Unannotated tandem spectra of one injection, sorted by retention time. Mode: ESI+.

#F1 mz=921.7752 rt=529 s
425.377 (Intensität 100) 443.387 (Intensität 39) 217.194 (Intensität 35) 203.179 (Intensität 34) 426.380 (Intensität 28) 407.367 (Intensität 25) 147.117 (Intensität 22) 207.173 (Intensität 21) 444.390 (Intensität 13) 271.240 (Intensität 13) 123.114 (Intensität 11) 369.313 (Intensität 10) 109.099 (Intensität 9) 408.372 (Intensität 9) 163.147 (Intensität 8) 285.258 (Intensität 7) 149.131 (Intensität 7) 191.177 (Intensität 7) 189.160 (Intensität 6) 135.117 (Intensität 6) 161.132 (Intensität 6) 218.198 (Intensität 5)

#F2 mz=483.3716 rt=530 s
483.377 (Intensität 100) 481.366 (Intensität 31) 147.111 (Intensität 9) 203.178 (Intensität 8) 161.133 (Intensität 8) 319.264 (Intensität 6) 425.367 (Intensität 6) 426.382 (Intensität 6) 207.178 (Intensität 6) 217.188 (Intensität 6) 321.275 (Intensität 6) 189.164 (Intensität 5) 175.147 (Intensität 5) 480.415 (Intensität 5) 109.101 (Intensität 5) 233.226 (Intensität 5) 135.122 (Intensität 4) 481.415 (Intensität 4) 215.174 (Intensität 4) 208.174 (Intensität 4) 239.130 (Intensität 4) 245.216 (Intensität 4)

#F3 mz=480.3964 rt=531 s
480.400 (Intensität 100) 165.090 (Intensität 31) 85.026 (Intensität 29) 144.104 (Intensität 25) 121.096 (Intensität 16) 135.047 (Intensität 15) 187.042 (Intensität 15) 191.101 (Intensität 15) 163.151 (Intensität 15) 147.121 (Intensität 14) 133.100 (Intensität 14) 477.225 (Intensität 13) 179.074 (Intensität 13) 229.126 (Intensität 13) 477.364 (Intensität 13) 125.089 (Intensität 12) 137.054 (Intensität 12) 181.085 (Intensität 12) 301.288 (Intensität 12) 223.041 (Intensität 12) 313.205 (Intensität 12) 135.108 (Intensität 11)

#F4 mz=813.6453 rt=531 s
483.383 (Intensität 100) 353.266 (Intensität 60) 484.387 (Intensität 39) 485.366 (Intensität 28) 184.071 (Intensität 19) 354.269 (Intensität 18) 471.346 (Intensität 16) 810.560 (Intensität 16) 481.373 (Intensität 15) 811.570 (Intensität 8) 486.353 (Intensität 8) 809.546 (Intensität 7) 471.271 (Intensität 6) 472.342 (Intensität 6) 349.273 (Intensität 5) 484.321 (Intensität 5) 367.196 (Intensität 5) 350.269 (Intensität 5) 482.361 (Intensität 5) 778.533 (Intensität 5) 810.499 (Intensität 5) 279.223 (Intensität 4)

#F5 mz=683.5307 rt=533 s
353.267 (Intensität 100) 354.269 (Intensität 14) 508.511 (Intensität 10) 349.272 (Intensität 6) 509.508 (Intensität 4) 355.273 (Intensität 3) 350.275 (Intensität 3) 133.103 (Intensität 3) 571.478 (Intensität 3) 681.364 (Intensität 3) 510.526 (Intensität 2) 353.208 (Intensität 2) 313.275 (Intensität 2)

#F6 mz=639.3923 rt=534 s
547.339 (Intensität 100) 621.390 (Intensität 91) 177.087 (Intensität 43) 261.143 (Intensität 37) 622.402 (Intensität 29) 485.300 (Intensität 25) 565.322 (Intensität 25) 313.276 (Intensität 23) 623.404 (Intensität 23) 309.156 (Intensität 19) 311.165 (Intensität 19) 637.431 (Intensität 17) 273.144 (Intensität 17) 637.388 (Intensität 17) 329.165 (Intensität 16) 637.480 (Intensität 15) 189.005 (Intensität 15) 143.001 (Intensität 15) 457.278 (Intensität 14) 467.309 (Intensität 14) 548.336 (Intensität 14) 213.043 (Intensität 14)

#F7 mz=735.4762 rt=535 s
735.486 (Intensität 100) 733.484 (Intensität 3) 732.511 (Intensität 3) 677.488 (Intensität 3) 279.237 (Intensität 3) 301.206 (Intensität 3) 145.113 (Intensität 3) 293.176 (Intensität 2) 732.445 (Intensität 2) 405.255 (Intensität 2) 140.079 (Intensität 2) 405.297 (Intensität 2) 187.114 (Intensität 2) 137.134 (Intensität 2) 311.191 (Intensität 2) 308.090 (Intensität 2) 317.189 (Intensität 2) 437.174 (Intensität 2) 243.119 (Intensität 2) 325.168 (Intensität 2) 309.138 (Intensität 2)

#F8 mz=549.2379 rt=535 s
311.189 (Intensität 100) 521.256 (Intensität 63) 462.233 (Intensität 32) 329.206 (Intensität 32) 294.183 (Intensität 26) 491.238 (Intensität 24) 490.236 (Intensität 23) 514.331 (Intensität 22) 547.382 (Intensität 20) 293.161 (Intensität 19) 193.073 (Intensität 19) 293.201 (Intensität 19) 522.259 (Intensität 18) 389.314 (Intensität 18) 297.181 (Intensität 17) 420.228 (Intensität 16) 327.178 (Intensität 15) 493.219 (Intensität 15) 199.150 (Intensität 15) 187.009 (Intensität 15) 195.063 (Intensität 14) 461.194 (Intensität 14)

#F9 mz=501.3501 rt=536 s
501.353 (Intensität 100) 499.376 (Intensität 27) 109.103 (Intensität 11) 223.095 (Intensität 9) 165.084 (Intensität 7) 199.145 (Intensität 7) 159.114 (Intensität 6) 241.189 (Intensität 6) 498.341 (Intensität 5) 91.053 (Intensität 5) 276.084 (Intensität 5) 122.032 (Intensität 5)

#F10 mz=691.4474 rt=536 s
184.074 (Intensität 100) 633.457 (Intensität 39) 689.499 (Intensität 28) 197.079 (Intensität 25) 205.080 (Intensität 21) 131.070 (Intensität 19) 255.118 (Intensität 19) 365.269 (Intensität 17) 311.160 (Intensität 17) 255.086 (Intensität 16) 416.235 (Intensität 15) 193.095 (Intensität 14) 415.193 (Intensität 14) 346.156 (Intensität 12) 520.227 (Intensität 12) 272.989 (Intensität 12) 173.128 (Intensität 12) 95.086 (Intensität 11) 185.137 (Intensität 11)

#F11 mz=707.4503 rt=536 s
582.379 (Intensität 100) 583.384 (Intensität 30) 584.388 (Intensität 7) 191.102 (Intensität 5) 385.262 (Intensität 4) 705.465 (Intensität 3) 597.488 (Intensität 2) 177.087 (Intensität 2) 147.114 (Intensität 2) 365.252 (Intensität 2) 195.105 (Intensität 2) 249.183 (Intensität 2) 386.272 (Intensität 2) 403.284 (Intensität 2) 205.121 (Intensität 2)

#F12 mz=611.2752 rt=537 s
593.269 (Intensität 100) 533.252 (Intensität 92) 552.276 (Intensität 83) 594.268 (Intensität 77) 561.250 (Intensität 66) 551.267 (Intensität 47) 534.252 (Intensität 41) 579.239 (Intensität 40) 317.203 (Intensität 39) 562.243 (Intensität 32) 517.264 (Intensität 30) 479.250 (Intensität 30) 209.073 (Intensität 30) 138.059 (Intensität 29) 609.416 (Intensität 29) 109.098 (Intensität 28) 505.262 (Intensität 27) 454.239 (Intensität 26) 523.253 (Intensität 26) 501.231 (Intensität 24) 333.241 (Intensität 24) 550.258 (Intensität 22)

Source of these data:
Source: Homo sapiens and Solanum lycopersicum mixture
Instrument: maXis
Serum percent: 0
Material: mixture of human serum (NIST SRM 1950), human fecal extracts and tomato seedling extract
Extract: 70/30 methanol/water, SPE Oasis HLB
Study: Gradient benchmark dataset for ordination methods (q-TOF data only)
